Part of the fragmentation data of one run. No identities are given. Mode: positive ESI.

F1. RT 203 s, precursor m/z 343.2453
54.0527/367
113.0981/401
121.0662/495
125.0996/401
129.0725/436
131.0492/401
131.0902/632
149.0923/709
163.0760/461
167.1107/376
174.0945/444
180.0808/470
185.0425/401
190.0953/376
197.1226/427
199.1169/376
211.1547/376
213.0211/376
218.0636/384
240.2345/376
244.0928/376
263.1260/615
266.1107/376
272.0813/376
274.1136/418
279.0713/444
297.1123/410
300.9115/418
301.0979/487
302.1901/376
305.6906/384
307.1905/436
324.1904/376
325.1464/589
333.1990/478
341.2059/999

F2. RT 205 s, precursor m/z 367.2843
291.1943/37
331.1405/29
333.2013/27
365.2305/999

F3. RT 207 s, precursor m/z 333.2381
86.0312/132
105.0625/122
119.0820/144
135.1214/132
136.0905/140
139.1134/132
158.0758/122
164.1172/137
166.0912/142
171.1195/135
182.0904/115
193.0979/115
197.1235/115
199.1087/147
211.1125/234
211.2041/135
218.1344/149
218.1814/127
221.1308/122
222.1440/130
229.1024/130
229.1221/135
231.1340/122
255.1406/125
260.1458/117
271.2190/117
282.1986/127
300.0801/189
300.0852/242
300.2046/120
312.1475/135
313.2157/164
315.1916/159
331.0669/149
331.1846/999
331.2268/172

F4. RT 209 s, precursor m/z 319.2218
143.0842/229
147.1136/141
149.9755/141
162.9727/999
164.9805/151
165.1305/153
180.9814/244
192.1032/141
207.0969/131
227.1183/151
229.0236/141
239.1410/387
240.1459/146
240.9863/987
241.1386/138
241.9852/223
242.9787/286
244.8486/148
247.0981/133
247.1708/131
259.1709/136
261.1142/136
266.1072/171
274.1133/136
281.1882/131
286.1261/146
290.0882/133
299.1978/178
301.2111/221
302.2174/188
303.2354/171
303.8941/133
304.1995/163
317.1325/186
317.1660/171
317.2137/397

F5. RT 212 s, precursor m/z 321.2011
128.1020/86
135.1192/86
136.1227/87
137.0623/96
162.9738/573
164.9643/98
168.1411/91
171.0722/87
180.9844/276
185.1117/89
185.9828/86
189.1333/87
189.1634/108
191.1391/126
193.8531/89
197.0637/87
209.1474/148
215.1042/87
235.0955/129
239.0265/106
240.9880/999
241.1119/86
242.1192/103
242.9860/108
245.0809/168
245.1828/188
273.1904/138
275.2049/162
283.2097/92
287.1695/108
291.1432/98
301.2134/220
305.2013/148
308.1621/92
319.1875/790
319.2276/469

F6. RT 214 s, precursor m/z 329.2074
97.0618/452
123.0868/487
125.0595/478
129.0714/547
137.0966/461
147.0810/539
155.1073/487
174.1155/461
191.0072/530
193.1253/999
198.1358/461
200.0924/478
203.1753/469
210.8887/504
214.0767/530
235.2117/461
249.2228/713
251.1193/617
252.1010/539
254.1749/461
266.1237/461
267.1700/643
268.1153/773
271.1662/521
275.2000/513
276.1270/504
276.2021/669
295.2270/582
296.1220/469
299.1996/495
303.1269/461
307.7084/530
311.1928/747
321.1769/521
327.1552/782
327.2025/929

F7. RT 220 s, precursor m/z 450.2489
73.9940/550
121.0618/469
131.0879/530
137.0787/479
153.0546/611
177.0026/520
180.0684/500
181.0605/550
183.0178/520
189.1279/469
193.1142/581
204.1181/601
207.0341/469
211.1142/489
238.1384/632
267.1082/509
267.1734/500
285.1275/500
285.1825/601
292.9356/500
295.1528/999
295.2221/540
297.1914/632
302.6952/489
309.0958/509
313.1694/560
323.1270/479
326.0310/509
331.1812/662
357.2245/653
372.1626/509
373.2652/469
381.1651/530
385.1265/530
407.1861/479
415.2599/520

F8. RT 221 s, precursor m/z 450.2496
156.1051/519
159.1155/811
166.0524/519
169.0972/519
175.1435/500
178.0471/528
189.1278/490
190.1006/556
194.0471/509
209.0143/669
211.1429/632
233.9953/471
253.1604/641
271.1393/519
274.0606/584
305.2138/509
306.1497/848
313.1790/764
313.2236/481
321.2408/481
327.2068/528
331.1806/726
340.2252/669
343.1743/481
345.1642/519
350.2031/471
356.1746/584
363.1119/481
373.1588/736
373.1950/999
375.1984/726
389.0335/566
400.3680/575
403.2101/537
447.2587/669
448.7107/481

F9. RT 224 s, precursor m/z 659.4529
167.0423/164
210.1261/177
221.0827/169
237.0785/335
249.0784/360
250.0905/171
251.0956/823
252.0999/266
253.1007/191
255.0919/428
257.1123/193
261.1634/162
267.0892/664
268.0911/193
269.1060/528
270.1076/231
273.1014/246
285.1005/539
287.1117/193
291.1229/224
303.1153/164
327.2140/750
331.1579/641
333.2014/901
334.2052/322
349.1695/999
350.1716/519
350.1986/266
353.2308/171
355.1876/237
357.2030/171
365.1648/200
367.1779/453
385.1891/195
561.3253/191
657.3783/186

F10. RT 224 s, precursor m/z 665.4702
125.0571/49
151.1131/53
192.1141/57
218.1131/49
239.1278/52
243.0969/88
251.0950/54
253.1126/53
257.1107/99
267.0697/74
275.1981/74
280.1288/58
294.2308/58
303.0099/52
327.2110/75
331.1527/61
333.2035/682
334.2081/123
353.2185/64
355.1843/999
356.1875/228
357.2039/229
357.7092/52
359.1837/88
361.2322/70
363.2162/64
365.2283/87
371.2027/52
413.2350/62
432.2472/61
435.2326/66
470.2157/56
505.7287/53
607.3937/54
662.3991/64
663.3710/65

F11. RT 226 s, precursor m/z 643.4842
99.1152/38
149.0556/41
152.0442/37
167.1130/51
201.7705/55
233.1344/36
235.1301/58
240.1950/50
246.1174/36
275.9810/38
326.1024/42
327.2138/61
328.0133/38
331.1870/96
332.1902/53
333.2041/999
334.2069/197
335.2168/108
337.2217/37
341.0208/39
341.1936/38
342.2162/41
357.1675/36
368.2565/64
369.1786/45
373.2243/57
375.2125/51
383.2302/41
423.2627/46
428.2805/41
433.6965/41
479.2647/48
481.2140/38
499.2917/38
592.1982/41
625.2640/53

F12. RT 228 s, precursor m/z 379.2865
130.0780/720
131.0854/808
136.1179/646
146.1005/632
165.0869/778
166.0779/661
167.9733/691
171.1137/646
177.0897/632
185.0854/632
197.0858/705
204.9858/926
205.0542/661
206.1299/852
220.8372/720
223.1261/691
232.0297/705
245.2409/866
253.0810/646
257.1366/778
292.1761/778
293.0645/926
300.7210/632
313.1141/778
315.2224/691
323.1694/955
332.1856/661
332.2182/661
341.2206/691
342.3855/749
343.2329/838
348.1019/632
349.1937/646
363.1820/720
365.2458/823
377.2320/999

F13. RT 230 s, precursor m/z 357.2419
105.0702/195
107.8482/141
109.0959/207
117.0705/162
119.0886/156
122.9319/135
129.0699/138
131.0876/132
143.0833/189
147.0844/141
163.1137/147
169.0423/246
180.0973/183
186.0666/144
197.1287/162
198.1151/138
201.1743/168
205.1566/132
211.0790/171
219.1059/138
222.0690/141
243.1355/159
249.1485/171
267.1075/168
270.1538/150
275.1252/156
275.2045/315
293.1972/153
294.1657/141
297.1339/243
308.2335/147
315.1505/135
338.1901/246
338.6837/156
355.0754/147
355.1827/999

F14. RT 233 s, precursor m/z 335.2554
105.0690/40
119.0850/33
169.0992/30
223.0967/30
235.1300/36
255.1762/50
256.1798/30
258.2798/34
265.1786/61
275.2011/60
276.2037/33
277.1762/40
284.2108/34
295.1905/180
296.1872/36
298.1492/32
299.1980/39
301.2157/50
306.2007/31
307.2249/43
316.2056/30
317.2165/42
321.2449/55
331.1885/47
332.2006/41
333.2048/999

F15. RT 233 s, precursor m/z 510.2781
162.0534/273
175.1568/283
215.0552/258
218.0534/333
219.0638/269
224.0578/278
230.0775/417
231.0843/398
232.0613/263
232.0937/358
251.0329/353
254.0458/258
255.0829/333
260.0853/253
265.1798/363
275.7732/308
288.0853/303
295.0587/756
297.0543/363
316.1573/338
326.0597/258
327.0484/308
329.0417/393
336.0607/999
338.0548/358
349.2209/273
357.2056/298
421.7703/308
438.1928/437
460.1819/348
462.2033/388
478.2032/378
481.2584/258
492.2125/646
493.2168/303
508.1867/298

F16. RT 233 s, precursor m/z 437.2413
119.0840/386
121.0683/438
137.0554/412
153.1334/517
157.0140/394
180.0658/561
182.0418/429
192.1116/535
195.1410/526
207.0970/394
210.0918/456
218.0606/429
223.1770/429
251.1255/438
265.1117/727
284.0825/543
287.1235/429
289.2112/447
292.1843/569
297.1346/500
302.1761/438
307.2315/429
320.1576/456
336.2169/421
340.7127/500
357.2001/999
358.1427/438
358.2018/815
359.1487/613
361.1656/429
382.1758/491
406.2188/587
434.2319/429
434.2858/394
434.3171/508
435.3038/438

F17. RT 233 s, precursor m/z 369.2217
160.1339/91
162.1015/99
168.0948/106
173.0169/100
175.0725/91
178.0260/95
207.1543/99
221.1140/268
245.1198/120
255.0956/100
267.1082/114
271.1562/99
276.1269/100
283.1751/91
289.1804/89
290.9023/102
291.0891/97
291.2283/93
293.2115/100
295.1891/400
311.1827/122
315.1908/173
316.2022/132
317.2105/99
318.2058/97
322.1547/93
326.1064/116
326.6852/124
331.2089/120
333.2028/999
334.2064/282
335.2185/138
339.2230/91
349.6821/112
351.2246/140
367.2462/406

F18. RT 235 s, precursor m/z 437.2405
124.0578/504
128.0818/457
135.0453/476
137.0623/514
137.0973/448
137.9865/401
149.0947/485
179.1403/728
182.0364/448
185.1236/401
194.0472/467
202.0818/467
220.0486/504
226.8396/411
233.2320/598
255.9736/401
267.0767/532
279.1225/411
297.1357/514
303.1177/401
304.1233/411
330.1147/495
345.1385/457
348.2138/420
353.1888/420
357.1931/999
365.1741/430
366.2130/411
367.2343/514
374.6697/560
378.2721/485
391.6915/467
404.2918/598
427.2686/420
430.7390/495
434.3278/933

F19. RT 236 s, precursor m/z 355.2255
119.0862/340
128.0594/332
133.0983/258
143.1248/237
145.1053/254
149.0936/209
152.1132/217
167.1056/221
169.0509/205
193.1530/201
199.1057/311
207.1717/315
208.1782/229
209.1671/241
212.1548/352
213.1598/299
228.1003/217
234.1405/332
237.1613/348
243.0773/205
255.1741/356
271.1466/221
277.1560/287
279.1259/217
291.1878/217
294.1589/847
295.1652/377
295.1933/352
296.1693/618
297.1424/647
298.1482/205
307.2365/205
312.1703/561
313.1777/332
337.1778/999
338.1793/426

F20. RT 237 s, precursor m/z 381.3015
45.0278/40
64.8898/40
108.9923/41
155.1099/41
171.0641/122
173.0786/84
174.0945/40
178.0554/44
199.0917/41
201.1298/39
209.1153/43
235.0891/43
237.1446/55
275.1987/42
277.1366/58
279.1512/58
281.1797/48
297.1229/44
299.1949/45
299.6839/46
301.1084/46
303.1977/56
309.1764/43
319.2247/42
322.2050/42
335.6701/51
338.0404/40
344.1708/43
349.1542/42
350.2036/42
351.2173/51
361.3437/59
363.1920/42
365.1744/43
367.2041/43
379.2451/999

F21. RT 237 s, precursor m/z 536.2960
124.0757/180
139.9995/247
145.1029/226
164.0712/201
171.1193/213
181.0847/188
187.1246/226
195.0661/209
200.1122/171
205.0860/217
211.0652/247
219.1553/226
221.0803/197
227.0916/209
227.1516/176
230.0882/176
254.0956/213
267.1246/209
293.1129/201
304.1670/184
307.1585/205
327.2576/176
359.1190/209
361.1723/217
365.1896/176
378.1017/188
413.1818/176
424.2058/184
442.0883/222
451.6627/205
476.2154/999
478.2195/259
502.2765/243
533.2350/297
533.2955/272
534.2363/335

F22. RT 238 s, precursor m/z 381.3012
125.0928/23
131.0660/27
161.1073/22
167.1115/24
170.1262/26
171.0636/36
171.0983/27
181.0362/27
184.7798/29
193.0892/26
195.0758/25
197.1503/26
217.1182/24
239.1434/25
245.2007/27
253.1098/31
256.1359/24
265.1472/24
286.1464/29
287.1200/31
289.0960/24
303.1592/24
320.1539/23
321.0946/24
321.1731/29
327.1672/24
329.1680/23
329.1933/23
331.6893/24
339.1715/23
349.1599/24
359.1676/23
365.1989/39
369.1931/32
379.1950/27
379.2453/999

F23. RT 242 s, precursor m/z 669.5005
162.0661/93
174.0289/83
175.0384/83
194.1305/93
214.1495/97
218.1283/93
228.1092/117
232.1272/87
243.1827/87
244.1301/83
257.1140/133
275.1260/200
307.1571/97
309.9010/101
313.1179/89
333.1699/85
333.1981/85
335.2176/456
336.2241/246
337.1628/101
337.2249/83
338.6736/87
339.1955/89
357.2016/999
358.2094/139
373.1884/103
396.1851/85
400.2449/87
439.2559/91
470.8080/85
491.7135/89
515.2209/111
517.1243/89
543.0640/87
651.3103/107
667.3705/113

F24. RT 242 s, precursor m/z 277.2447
98.9747/250
101.0603/255
105.0766/274
107.0501/240
111.0838/413
112.0823/331
129.0723/269
145.1083/283
147.1198/375
149.0954/408
149.1286/235
151.0766/274
151.1084/250
153.0963/240
159.1152/269
162.1115/245
170.1053/264
193.8863/312
195.0330/264
197.0239/235
197.0972/437
198.1185/269
215.0821/240
217.0859/245
220.1400/245
231.2138/235
234.1018/279
235.1808/250
241.1076/240
241.1954/336
244.0889/269
248.1039/264
257.1037/240
258.1366/245
258.9846/240
275.1993/999

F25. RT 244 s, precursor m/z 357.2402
83.8668/206
133.0615/198
153.1334/161
157.1113/223
162.9692/177
174.1075/177
176.0560/219
178.0419/223
178.1721/173
181.1247/165
184.1178/157
185.1101/173
197.1225/177
204.0925/198
207.1228/169
217.9783/177
224.0846/235
246.1240/182
253.1415/194
257.1083/177
267.1927/161
275.2282/169
277.1199/231
278.2053/289
279.1339/281
279.2008/190
289.1976/169
293.1400/173
304.2656/165
309.1167/165
313.1780/244
313.2132/165
316.2245/169
320.6813/223
337.1627/169
355.1872/999

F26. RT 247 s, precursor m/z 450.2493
109.1006/733
140.1034/670
149.0975/771
157.1067/632
163.1195/556
202.0568/658
209.0811/619
216.0908/683
218.0464/595
221.0510/595
221.1309/607
278.2095/733
279.2157/607
318.1533/696
333.1415/595
334.0865/733
337.1781/658
354.2114/619
355.1864/658
360.2783/619
361.1778/632
365.6885/632
372.2440/658
373.1634/746
373.1932/595
374.1764/721
378.2072/582
384.8149/645
388.8973/569
398.2218/658
399.3306/607
417.2918/595
444.2297/619
447.2294/999
448.1963/645
448.2569/658

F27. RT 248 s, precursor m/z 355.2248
95.0933/180
99.0799/173
119.0864/234
123.1157/173
161.0926/213
194.1225/231
197.1304/274
212.1568/555
219.1173/249
222.1323/187
227.1099/195
230.0795/184
241.1795/180
243.0839/202
259.0782/180
261.1226/195
265.0184/184
265.7413/177
277.1556/328
278.2105/999
288.1772/238
295.1666/602
297.1422/368
297.1886/184
298.1473/187
298.7584/195
299.1669/187
310.7710/184
313.1744/249
317.1850/198
318.2953/180
326.1395/180
337.1885/180
347.1719/191
353.2347/224
353.2518/177

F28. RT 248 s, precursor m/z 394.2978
111.0758/269
127.0370/286
136.0771/999
137.0720/241
142.9989/292
149.1301/264
163.1144/241
164.0689/297
180.0928/258
196.1268/241
196.9861/275
202.9829/292
206.2536/286
211.0655/258
236.9274/247
257.1313/258
260.0882/326
295.1868/455
297.1203/247
302.1353/247
318.1924/286
325.1627/253
330.2059/275
334.1520/247
342.2444/690
343.2467/544
343.3006/292
344.2495/286
351.1805/247
355.2421/253
359.1535/286
363.1736/297
369.1902/275
370.1982/354
374.2709/629
391.2554/393

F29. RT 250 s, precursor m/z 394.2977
105.0728/103
107.0471/103
136.0757/506
148.1223/99
160.9007/91
168.0798/96
175.1125/96
183.0882/103
195.1421/105
233.1050/91
246.0185/96
253.1517/94
257.2016/115
269.1051/206
287.1176/142
295.1844/135
297.1857/98
309.1340/133
312.1971/98
319.1785/128
342.2418/999
343.2473/463
350.2899/115
354.1778/96
359.2270/121
360.2345/174
369.1933/165
373.1777/158
374.2724/263
375.2523/121
375.2747/179
379.1910/161
379.8901/106
380.2496/92
387.2196/98
391.2439/147

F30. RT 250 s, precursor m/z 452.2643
93.9312/416
103.0529/389
107.0896/527
132.9471/453
151.1040/407
156.0236/426
172.0476/379
199.1173/389
203.0680/435
207.1119/444
211.0135/546
217.0397/398
218.0553/648
237.2094/463
261.0230/453
269.0965/463
269.1520/490
277.1869/389
287.1209/416
298.0882/453
298.1328/370
317.1651/389
341.1472/389
343.1902/490
355.2085/407
375.2062/426
378.9004/472
384.2388/444
386.2021/416
420.1995/444
420.6850/416
424.2264/999
432.2408/574
435.3327/444
439.2068/379
450.2001/638

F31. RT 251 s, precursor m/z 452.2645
112.0766/232
139.0454/237
146.0587/251
169.0459/242
175.1519/242
177.0612/237
200.0497/421
218.0565/374
223.0258/246
275.1067/294
281.9113/260
295.1645/237
314.1866/232
318.1319/227
343.1899/275
348.1068/242
349.1547/265
350.6622/260
351.1871/469
351.2140/256
352.1656/308
377.1651/336
381.1974/227
382.2635/312
391.2238/289
397.1939/227
401.1738/232
401.6642/275
412.1329/227
419.3226/289
420.1870/242
422.2083/511
424.2251/999
436.2671/227
450.2019/970
450.2595/455

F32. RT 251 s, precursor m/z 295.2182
106.0767/122
109.1026/100
111.0820/107
119.0853/105
121.0992/112
124.1202/109
133.1022/131
135.0155/102
142.8990/109
145.0743/124
147.1164/146
159.1134/107
160.1336/153
162.9289/100
166.1246/119
171.1026/109
181.1411/122
182.0663/146
195.1025/105
195.1386/170
207.1433/100
217.0748/136
220.1849/122
232.1033/136
236.0613/143
239.1594/117
244.0403/119
257.1535/114
259.0526/112
260.2069/114
263.1696/107
275.1978/102
277.2144/263
293.1703/999
293.2107/216
293.2422/160

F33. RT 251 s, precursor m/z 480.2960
95.0841/45
125.0976/55
149.0585/57
164.9673/47
193.1256/51
194.0809/55
206.1278/45
208.9660/46
224.0940/45
230.0870/45
230.1097/64
231.0283/49
254.1214/45
284.1678/46
303.1080/47
310.1763/57
325.2021/51
328.1875/55
335.1566/54
386.2723/47
390.6612/46
397.2097/45
398.7143/55
400.1660/46
403.2131/67
407.0583/51
426.7061/65
427.2119/47
434.1945/53
438.1937/68
448.2285/52
459.2354/48
471.2191/49
478.2324/999
478.2924/144
478.7937/52

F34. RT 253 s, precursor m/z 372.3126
96.0530/63
112.9566/74
116.0677/139
117.0754/63
123.1193/69
134.0803/180
138.0547/75
171.1171/59
207.1746/62
208.1758/122
213.0390/67
221.1158/93
234.2031/73
238.1350/63
241.1703/67
251.1318/68
256.1877/68
263.2236/126
280.2207/129
281.2325/108
293.1714/729
294.1813/119
295.1879/129
296.2871/61
308.2196/82
318.6994/66
319.2009/62
322.2390/342
323.2500/116
328.1985/74
335.2187/210
336.2202/64
340.2480/999
341.2553/305
342.2508/96
355.2798/72

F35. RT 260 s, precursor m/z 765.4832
125.1201/358
167.1062/444
219.0985/353
235.1314/338
291.1208/333
303.1779/373
305.1743/999
307.1917/384
337.1906/414
355.1855/323
375.2145/434
402.4471/293
420.2327/288
421.2255/807
422.2215/399
433.2530/696
439.2473/368
487.3053/676
488.3091/308
496.2044/358
505.2345/343
509.2670/343
517.2747/293
539.2792/358
549.8204/313
551.5950/298
571.3303/671
579.3564/308
605.3381/303
648.3512/343
649.3313/535
650.3607/323
680.3417/419
714.5221/293
747.4022/318
761.4367/469

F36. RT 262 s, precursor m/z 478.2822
109.0653/254
121.1059/288
145.1008/294
158.0785/260
161.0624/327
187.1033/254
201.1274/497
205.1548/226
218.0642/299
225.1918/254
241.1240/237
246.0872/305
249.0367/316
252.1838/288
265.8161/311
267.0081/282
271.0784/311
274.9353/243
285.0946/243
291.6844/311
293.1510/294
301.1805/254
313.0416/226
361.1969/344
368.3383/237
371.2083/248
387.2079/248
399.2084/503
418.2296/265
433.2075/237
435.2954/254
442.2524/237
462.2087/248
476.1743/237
476.2174/649
476.2527/999

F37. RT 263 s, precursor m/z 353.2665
95.0862/104
96.0882/88
109.1008/83
135.8470/86
154.1180/81
173.1344/88
199.1540/81
211.0917/106
219.1765/101
223.0928/999
223.1361/89
223.1616/138
224.0987/223
231.2131/94
238.0961/83
243.2108/153
246.7590/91
251.1674/93
259.2046/122
261.2194/156
263.1251/119
264.2278/104
271.8458/83
276.9453/84
278.0823/91
278.1586/84
289.1489/106
293.1546/83
304.1174/91
310.2734/89
312.1647/115
333.2052/115
337.1930/83
351.2133/430
351.2550/244
351.3256/130

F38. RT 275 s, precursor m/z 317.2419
80.8938/149
118.0762/117
118.0957/96
121.0419/112
140.1147/130
147.1160/94
162.9752/158
163.1444/98
164.0658/103
169.0817/96
173.1320/110
174.1284/107
179.0682/103
190.0950/107
203.0872/119
219.1726/101
241.2035/98
242.9807/105
245.2193/121
255.2162/105
271.9267/101
275.1224/94
277.2176/169
278.2139/107
281.1459/126
287.3088/96
288.1290/107
288.1696/107
299.1989/999
299.2564/96
300.2016/133
301.2011/101
304.0953/130
315.1869/110
315.2246/464

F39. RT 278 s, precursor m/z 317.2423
127.0749/173
130.0783/153
140.0607/177
145.0645/138
151.1061/181
155.1470/165
157.0291/201
162.9795/228
171.1141/165
180.9802/161
192.0897/169
197.1266/169
219.1405/248
222.8205/138
229.0480/142
235.1293/181
238.9775/161
240.2590/150
240.9844/181
250.1812/157
255.1339/157
268.0979/197
277.2061/157
278.1612/228
279.2442/146
290.1393/216
295.1401/181
299.1999/999
300.2005/169
301.9342/142
307.8900/220
315.1393/189
315.1983/146
315.2084/287

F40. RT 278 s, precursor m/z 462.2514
111.0483/527
120.0894/555
151.1159/527
152.1107/680
162.0256/638
168.0820/721
176.1565/624
177.0477/721
184.8558/541
199.0046/541
201.1241/624
219.2171/666
222.2001/583
223.1028/666
224.0520/610
231.1429/596
247.0773/541
259.2316/527
259.9113/569
281.0962/527
291.0519/694
294.1734/555
316.1469/583
323.2130/527
339.1878/541
349.0760/569
355.1515/541
359.2359/860
376.2470/583
396.2301/610
410.2193/583
422.9811/569
427.2345/666
428.2525/999
445.3033/555
460.2396/596

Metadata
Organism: Cyanobacteria
MS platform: maXis
Study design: A library of chromatographic fractions from cyanobacteria collections was profiled by LC-MS/MS for molecular networking and natural product discovery. Runs are plate-well fractions plus DMSO and solvent blanks; no treatment comparison is designed.
Preparation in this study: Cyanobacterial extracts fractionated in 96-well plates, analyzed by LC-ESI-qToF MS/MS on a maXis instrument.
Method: LC-ESI-qToF MS/MS, maXis
Data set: Cyanobacteria
